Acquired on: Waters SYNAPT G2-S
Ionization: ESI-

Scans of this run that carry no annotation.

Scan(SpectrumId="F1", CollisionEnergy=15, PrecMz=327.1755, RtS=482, peak_list=[(113.143, 6), (116.928, 4), (119.051, 14), (146.938, 3), (159.895, 3), (161.836, 3), (169.876, 3), (170.004, 8), (183.011, 100), (184.014, 68), (185.006, 46), (185.015, 8), (186.010, 5), (186.015, 3), (198.033, 3), (200.999, 4), (226.062, 7), (253.094, 7), (254.078, 4), (268.107, 4), (310.780, 5), (327.177, 63)])

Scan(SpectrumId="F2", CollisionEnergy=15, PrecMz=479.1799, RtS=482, peak_list=[(100.933, 52), (102.934, 33), (116.929, 33), (124.011, 33), (138.910, 68), (197.856, 71), (206.892, 91), (218.833, 53), (221.995, 66), (231.831, 50), (259.199, 88), (274.884, 75), (280.974, 61), (303.188, 100), (306.788, 47), (326.785, 63), (340.044, 35), (368.794, 33), (372.144, 88), (391.285, 66), (416.309, 47), (471.146, 35)])

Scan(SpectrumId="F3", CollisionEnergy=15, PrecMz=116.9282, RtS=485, peak_list=[(99.925, 64), (100.062, 34), (100.922, 12), (100.927, 43), (112.052, 11), (116.929, 100)])

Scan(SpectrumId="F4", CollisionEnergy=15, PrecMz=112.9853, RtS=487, peak_list=[(97.929, 47), (99.925, 100)])

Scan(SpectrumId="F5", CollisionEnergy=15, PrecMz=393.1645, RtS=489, peak_list=[(79.959, 7), (119.048, 6), (137.010, 6), (148.938, 3), (151.991, 4), (183.004, 5), (183.012, 25), (195.990, 3), (213.028, 3), (259.811, 5), (267.100, 4), (286.223, 6), (290.172, 3), (293.180, 6), (311.166, 10), (324.171, 4), (325.155, 4), (325.178, 100), (326.185, 32), (331.013, 8), (332.747, 3), (349.743, 4)])

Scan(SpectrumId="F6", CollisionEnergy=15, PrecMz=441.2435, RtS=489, peak_list=[(96.960, 8), (122.939, 5), (149.093, 4), (150.915, 2), (151.925, 3), (169.961, 3), (223.834, 6), (238.838, 6), (250.840, 5), (251.204, 3), (261.870, 3), (293.183, 2), (304.950, 3), (310.811, 5), (312.781, 4), (316.978, 2), (324.707, 5), (326.784, 3), (353.684, 4), (411.234, 5), (424.669, 2), (441.245, 100)])

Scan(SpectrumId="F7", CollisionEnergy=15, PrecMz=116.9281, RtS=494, peak_list=[(99.926, 100), (100.922, 9), (100.926, 46), (116.925, 5), (116.930, 19)])

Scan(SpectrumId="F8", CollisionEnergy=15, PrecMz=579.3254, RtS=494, peak_list=[(71.015, 73), (85.031, 37), (99.944, 37), (100.935, 48), (132.899, 60), (136.908, 42), (143.032, 48), (152.917, 40), (208.895, 62), (221.062, 73), (224.884, 46), (244.900, 48), (265.146, 56), (269.818, 56), (307.191, 58), (391.672, 54), (398.862, 46), (437.339, 100), (439.003, 37), (535.291, 52), (574.615, 42), (579.320, 37)])

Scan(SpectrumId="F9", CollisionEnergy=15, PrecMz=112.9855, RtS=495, peak_list=[(74.096, 20), (99.924, 100)])

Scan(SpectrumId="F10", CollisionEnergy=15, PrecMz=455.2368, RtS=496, peak_list=[(55.967, 1), (93.035, 1), (96.960, 9), (98.966, 1), (102.955, 1), (130.895, 1), (145.930, 1), (155.170, 1), (193.031, 1), (223.002, 1), (260.130, 1), (340.753, 1), (352.755, 1), (355.904, 1), (357.266, 1), (384.681, 1), (396.893, 1), (397.311, 1), (410.958, 1), (411.226, 1), (446.125, 1), (455.238, 100)])

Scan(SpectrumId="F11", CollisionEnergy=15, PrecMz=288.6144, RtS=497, peak_list=[(96.960, 87), (100.930, 89), (144.925, 50), (155.893, 45), (157.852, 100), (159.892, 52), (172.051, 76), (183.077, 55), (224.975, 61), (247.058, 53), (270.785, 39)])

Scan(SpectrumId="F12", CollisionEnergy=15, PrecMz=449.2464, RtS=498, peak_list=[(99.926, 24), (112.985, 17), (116.927, 21), (169.881, 45), (195.136, 20), (196.036, 25), (199.851, 37), (234.824, 27), (297.768, 27), (316.755, 22), (317.747, 17), (325.183, 16), (383.021, 36), (385.737, 18), (389.230, 31), (391.316, 14), (405.260, 14), (449.246, 100)])

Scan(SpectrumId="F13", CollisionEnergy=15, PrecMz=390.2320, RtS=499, peak_list=[(116.925, 7), (138.911, 4), (167.859, 6), (172.861, 4), (183.010, 15), (184.015, 4), (197.030, 5), (209.883, 4), (210.822, 15), (211.041, 9), (215.108, 11), (229.050, 4), (238.831, 5), (247.815, 5), (249.107, 11), (266.244, 6), (305.170, 12), (325.179, 100), (326.179, 19), (326.797, 4), (372.220, 5), (390.230, 15)])

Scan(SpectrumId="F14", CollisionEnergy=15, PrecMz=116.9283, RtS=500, peak_list=[(86.040, 9), (99.927, 100), (100.925, 26), (100.930, 6), (111.144, 5), (113.873, 10), (116.928, 32)])

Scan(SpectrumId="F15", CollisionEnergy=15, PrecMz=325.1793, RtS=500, peak_list=[(119.050, 15), (170.003, 4), (183.011, 98), (184.013, 12), (185.006, 4), (197.027, 2), (198.034, 4), (325.180, 100)])

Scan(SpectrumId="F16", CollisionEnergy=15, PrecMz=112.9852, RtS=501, peak_list=[(52.936, 28), (66.042, 72), (97.933, 28), (99.925, 100)])

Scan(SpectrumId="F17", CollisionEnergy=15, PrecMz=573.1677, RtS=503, peak_list=[(155.103, 100), (176.861, 33), (209.069, 40), (281.210, 23), (284.916, 50), (331.782, 26), (334.663, 26), (356.766, 44), (404.805, 46), (424.929, 23), (436.531, 40), (449.240, 56), (449.251, 42), (467.973, 61), (507.195, 48), (507.205, 34), (573.174, 31)])

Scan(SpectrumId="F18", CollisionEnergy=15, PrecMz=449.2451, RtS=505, peak_list=[(52.013, 1), (68.099, 1), (85.029, 1), (85.058, 1), (113.022, 2), (227.896, 1), (233.164, 1), (234.826, 1), (265.891, 1), (269.178, 2), (271.859, 1), (276.772, 1), (294.058, 2), (322.117, 2), (343.672, 1), (390.222, 1), (424.167, 1), (427.053, 1), (431.238, 2), (432.239, 1), (437.376, 1), (449.246, 100)])

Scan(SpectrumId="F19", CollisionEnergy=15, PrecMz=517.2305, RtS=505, peak_list=[(88.016, 8), (100.933, 18), (112.984, 15), (145.013, 16), (212.843, 14), (251.887, 8), (259.877, 15), (273.740, 15), (289.972, 9), (296.812, 27), (310.841, 13), (314.780, 11), (336.204, 9), (344.263, 8), (364.932, 7), (369.974, 9), (397.101, 15), (449.244, 100), (449.720, 14), (473.123, 10)])

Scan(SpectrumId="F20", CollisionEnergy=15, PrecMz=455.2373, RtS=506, peak_list=[(96.960, 21), (98.955, 6), (116.929, 3), (184.890, 2), (199.848, 2), (201.846, 2), (206.894, 5), (226.835, 2), (247.834, 2), (274.815, 2), (274.884, 3), (297.132, 2), (305.181, 2), (311.165, 3), (321.676, 3), (360.928, 2), (363.812, 2), (376.291, 3), (391.219, 3), (414.998, 5), (437.293, 2), (455.238, 100)])

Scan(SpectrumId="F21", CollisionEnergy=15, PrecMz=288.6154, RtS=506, peak_list=[(100.932, 92), (101.934, 48), (159.891, 77), (194.081, 38), (201.114, 100), (208.868, 40), (223.870, 40)])

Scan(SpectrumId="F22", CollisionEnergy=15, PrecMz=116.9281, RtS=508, peak_list=[(58.047, 8), (65.090, 17), (65.891, 11), (88.069, 22), (99.923, 20), (99.926, 100), (101.925, 11), (102.003, 24), (103.108, 9), (105.059, 10), (105.971, 14), (113.115, 17), (116.929, 23)])

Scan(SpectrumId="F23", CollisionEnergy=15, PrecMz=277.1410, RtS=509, peak_list=[(78.959, 85), (80.965, 88), (95.952, 65), (96.958, 100), (100.932, 88), (234.833, 69)])

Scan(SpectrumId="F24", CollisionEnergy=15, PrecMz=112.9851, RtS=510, peak_list=[(99.926, 100), (100.127, 16), (100.165, 15)])

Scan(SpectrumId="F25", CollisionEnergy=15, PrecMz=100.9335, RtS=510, peak_list=[(84.141, 100)])

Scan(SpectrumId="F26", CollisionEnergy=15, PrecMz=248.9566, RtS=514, peak_list=[(116.927, 80), (127.236, 85), (148.900, 90), (205.052, 100)])

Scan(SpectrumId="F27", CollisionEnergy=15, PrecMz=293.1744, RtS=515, peak_list=[(96.959, 76), (148.014, 82), (159.892, 100), (160.891, 24), (161.885, 29), (162.934, 26), (177.890, 55), (183.008, 17), (183.012, 45), (195.138, 53), (209.026, 29), (224.045, 34), (230.826, 53), (231.804, 35), (232.817, 37), (232.825, 89), (232.833, 53), (239.092, 50), (277.211, 52), (278.215, 45), (293.172, 58)])

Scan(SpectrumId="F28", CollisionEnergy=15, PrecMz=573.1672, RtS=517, peak_list=[(78.959, 11), (117.925, 6), (148.998, 15), (179.005, 4), (210.821, 4), (242.979, 21), (322.019, 3), (329.199, 5), (419.771, 5), (467.125, 5), (479.173, 3), (479.188, 15), (479.198, 7), (480.187, 7), (482.189, 4), (509.197, 15), (509.206, 5), (510.202, 8), (523.073, 8), (528.324, 3), (548.988, 6), (573.167, 100)])

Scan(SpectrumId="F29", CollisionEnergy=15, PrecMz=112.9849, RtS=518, peak_list=[(69.577, 15), (97.932, 14), (99.925, 100)])

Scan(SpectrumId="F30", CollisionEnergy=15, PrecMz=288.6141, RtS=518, peak_list=[(89.014, 37), (96.958, 67), (100.931, 56), (138.908, 51), (209.959, 100)])

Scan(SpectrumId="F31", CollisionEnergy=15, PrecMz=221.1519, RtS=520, peak_list=[(81.882, 3), (83.983, 2), (105.033, 2), (112.903, 1), (113.997, 1), (140.955, 1), (148.074, 2), (153.061, 2), (157.038, 1), (176.919, 2), (181.993, 2), (204.021, 2), (205.119, 31), (206.124, 6), (206.149, 2), (221.152, 100)])

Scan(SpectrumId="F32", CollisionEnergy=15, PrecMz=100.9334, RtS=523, peak_list=[(99.925, 100)])

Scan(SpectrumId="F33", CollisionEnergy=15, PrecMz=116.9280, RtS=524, peak_list=[(54.064, 16), (87.056, 6), (95.869, 11), (99.926, 100), (100.094, 5), (100.926, 39), (116.930, 15)])

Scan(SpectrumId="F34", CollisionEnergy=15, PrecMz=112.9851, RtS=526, peak_list=[(99.923, 54), (99.926, 100), (100.926, 44)])

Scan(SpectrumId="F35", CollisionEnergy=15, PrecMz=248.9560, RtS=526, peak_list=[(96.958, 50), (100.932, 100)])

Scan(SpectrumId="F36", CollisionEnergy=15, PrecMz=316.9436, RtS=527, peak_list=[(68.995, 32), (94.899, 22), (116.926, 25), (162.059, 32), (199.845, 12), (199.850, 30), (209.073, 18), (213.124, 34), (216.754, 36), (226.021, 33), (229.158, 100), (251.129, 36), (262.126, 20), (269.206, 21), (270.210, 25), (271.221, 40), (280.791, 19), (299.852, 34)])

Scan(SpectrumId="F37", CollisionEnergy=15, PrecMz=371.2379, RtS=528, peak_list=[(114.100, 14), (116.927, 19), (121.922, 16), (126.101, 24), (155.012, 40), (174.865, 11), (192.887, 24), (193.919, 11), (194.080, 31), (199.168, 11), (228.999, 11), (238.835, 16), (279.221, 22), (279.228, 14), (297.234, 11), (297.245, 13), (312.761, 10), (315.247, 100), (315.254, 45), (316.251, 10), (317.256, 13)])

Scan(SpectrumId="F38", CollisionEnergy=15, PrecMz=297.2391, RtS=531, peak_list=[(100.926, 41), (119.046, 100), (122.147, 74), (143.898, 90), (183.010, 87), (184.013, 46), (197.024, 95), (198.024, 59), (209.183, 90), (225.180, 100), (234.826, 45), (234.836, 88), (239.732, 56), (256.996, 49), (263.131, 51), (279.223, 46), (297.239, 46)])

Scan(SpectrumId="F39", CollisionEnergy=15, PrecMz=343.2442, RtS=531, peak_list=[(102.947, 28), (103.893, 52), (134.912, 44), (138.911, 30), (141.071, 85), (162.911, 50), (162.959, 28), (188.033, 39), (196.006, 33), (206.893, 54), (206.906, 33), (207.891, 35), (208.824, 50), (208.865, 33), (209.820, 28), (249.127, 67), (297.237, 56), (298.242, 100), (299.253, 50), (309.797, 31), (315.250, 31), (316.251, 30)])

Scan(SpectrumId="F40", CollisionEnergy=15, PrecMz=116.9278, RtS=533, peak_list=[(51.025, 11), (58.905, 45), (66.940, 10), (74.925, 14), (75.030, 18), (89.888, 12), (96.038, 30), (96.912, 22), (99.925, 100), (100.925, 46), (104.999, 48), (116.927, 62)])

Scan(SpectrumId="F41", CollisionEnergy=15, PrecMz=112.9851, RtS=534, peak_list=[(73.314, 8), (97.931, 24), (99.926, 100)])

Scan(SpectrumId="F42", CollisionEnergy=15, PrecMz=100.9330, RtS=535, peak_list=[(65.737, 100)])

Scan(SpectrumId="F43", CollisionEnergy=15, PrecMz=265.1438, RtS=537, peak_list=[(54.017, 38), (96.960, 26), (145.112, 20), (153.107, 23), (156.891, 23), (159.890, 15), (191.901, 18), (200.838, 16), (207.176, 27), (221.191, 19), (232.829, 29), (246.838, 20), (265.140, 100)])

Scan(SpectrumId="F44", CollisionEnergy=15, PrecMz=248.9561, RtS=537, peak_list=[(96.960, 100), (232.831, 79)])

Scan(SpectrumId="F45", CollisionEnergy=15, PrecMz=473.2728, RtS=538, peak_list=[(102.949, 7), (116.928, 7), (146.921, 9), (205.158, 13), (206.893, 6), (238.831, 4), (239.827, 13), (262.974, 4), (290.100, 4), (290.859, 11), (300.802, 8), (312.763, 5), (339.198, 6), (366.911, 5), (385.220, 5), (387.196, 4), (447.307, 5), (457.235, 5), (458.015, 4), (458.239, 7), (459.255, 7), (473.272, 100)])

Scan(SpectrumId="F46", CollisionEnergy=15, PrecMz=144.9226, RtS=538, peak_list=[(56.267, 100)])

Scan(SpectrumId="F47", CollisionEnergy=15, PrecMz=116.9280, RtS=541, peak_list=[(55.032, 17), (67.955, 9), (83.931, 9), (84.931, 9), (99.925, 100), (100.925, 14), (112.987, 15), (116.929, 99)])

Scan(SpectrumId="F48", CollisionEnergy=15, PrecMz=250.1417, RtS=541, peak_list=[(116.926, 15), (167.016, 3), (196.856, 3), (209.193, 3), (220.145, 7), (232.824, 4), (250.144, 100)])

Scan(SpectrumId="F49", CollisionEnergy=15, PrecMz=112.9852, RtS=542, peak_list=[(99.925, 100)])

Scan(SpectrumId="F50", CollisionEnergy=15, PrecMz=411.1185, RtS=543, peak_list=[(116.927, 28), (138.908, 23), (146.937, 15), (199.848, 18), (200.852, 38), (206.899, 35), (212.885, 28), (234.824, 37), (294.865, 18), (298.809, 15), (309.185, 52), (311.189, 58), (327.148, 15), (366.112, 30), (366.123, 31), (369.204, 43), (393.104, 22), (394.116, 100), (395.108, 43)])

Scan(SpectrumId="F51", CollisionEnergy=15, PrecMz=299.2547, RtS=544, peak_list=[(76.110, 8), (85.979, 10), (110.895, 9), (116.929, 64), (117.931, 28), (127.086, 12), (132.070, 14), (138.908, 9), (143.191, 12), (145.841, 18), (145.864, 10), (146.837, 27), (156.913, 10), (193.086, 15), (199.168, 15), (214.913, 22), (216.803, 10), (255.103, 19), (261.245, 8), (266.914, 11), (290.917, 19), (299.254, 100)])

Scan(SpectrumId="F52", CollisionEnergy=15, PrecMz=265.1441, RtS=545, peak_list=[(96.959, 100), (98.954, 39), (99.924, 14), (164.036, 32), (225.215, 22), (251.043, 23)])

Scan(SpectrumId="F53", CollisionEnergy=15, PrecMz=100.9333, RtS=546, peak_list=[(84.931, 100)])

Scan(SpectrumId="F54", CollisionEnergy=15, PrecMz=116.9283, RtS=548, peak_list=[(58.076, 9), (60.060, 6), (78.903, 12), (84.034, 8), (91.126, 8), (99.925, 100), (100.116, 17), (100.926, 22), (109.101, 8), (116.929, 73)])

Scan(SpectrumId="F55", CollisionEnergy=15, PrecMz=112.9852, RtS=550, peak_list=[(99.927, 100), (100.093, 6), (100.927, 6), (107.273, 7)])

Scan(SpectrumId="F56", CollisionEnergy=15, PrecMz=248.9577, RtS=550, peak_list=[(83.090, 52), (99.109, 90), (99.926, 97), (121.028, 100), (157.866, 83), (161.900, 76), (232.827, 83)])

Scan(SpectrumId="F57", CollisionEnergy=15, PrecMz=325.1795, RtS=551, peak_list=[(100.932, 6), (102.933, 6), (102.948, 3), (103.950, 3), (116.930, 3), (142.931, 3), (183.012, 100), (184.013, 8), (184.020, 9), (185.005, 3), (195.005, 7), (197.021, 5), (211.206, 3), (226.061, 3), (239.073, 3), (262.840, 5), (263.242, 3), (281.243, 4), (292.082, 4), (325.179, 32)])

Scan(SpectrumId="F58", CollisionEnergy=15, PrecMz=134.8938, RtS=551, peak_list=[(62.932, 50), (100.922, 32), (100.925, 100)])

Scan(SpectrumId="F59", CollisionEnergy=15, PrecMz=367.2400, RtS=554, peak_list=[(150.000, 17), (195.999, 19), (214.919, 23), (227.197, 36), (243.143, 28), (252.054, 19), (287.108, 42), (290.800, 21), (299.251, 67), (299.258, 52), (300.260, 100), (308.806, 22), (313.240, 28), (327.157, 28), (332.770, 59), (339.836, 33), (351.135, 40), (352.124, 27), (353.257, 47)])

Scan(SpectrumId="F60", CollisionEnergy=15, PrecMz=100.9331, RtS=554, peak_list=[(84.172, 83), (100.932, 100)])

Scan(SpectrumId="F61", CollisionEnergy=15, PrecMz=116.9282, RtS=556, peak_list=[(62.973, 11), (70.981, 5), (83.071, 4), (94.949, 7), (99.926, 100), (100.134, 8), (100.926, 8), (101.003, 11), (101.928, 5), (116.930, 12)])

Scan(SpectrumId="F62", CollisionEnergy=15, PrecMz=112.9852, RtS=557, peak_list=[(95.386, 12), (99.926, 100)])

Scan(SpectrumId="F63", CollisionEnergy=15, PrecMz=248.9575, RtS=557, peak_list=[(113.928, 82), (146.904, 100), (184.097, 88), (232.827, 83)])
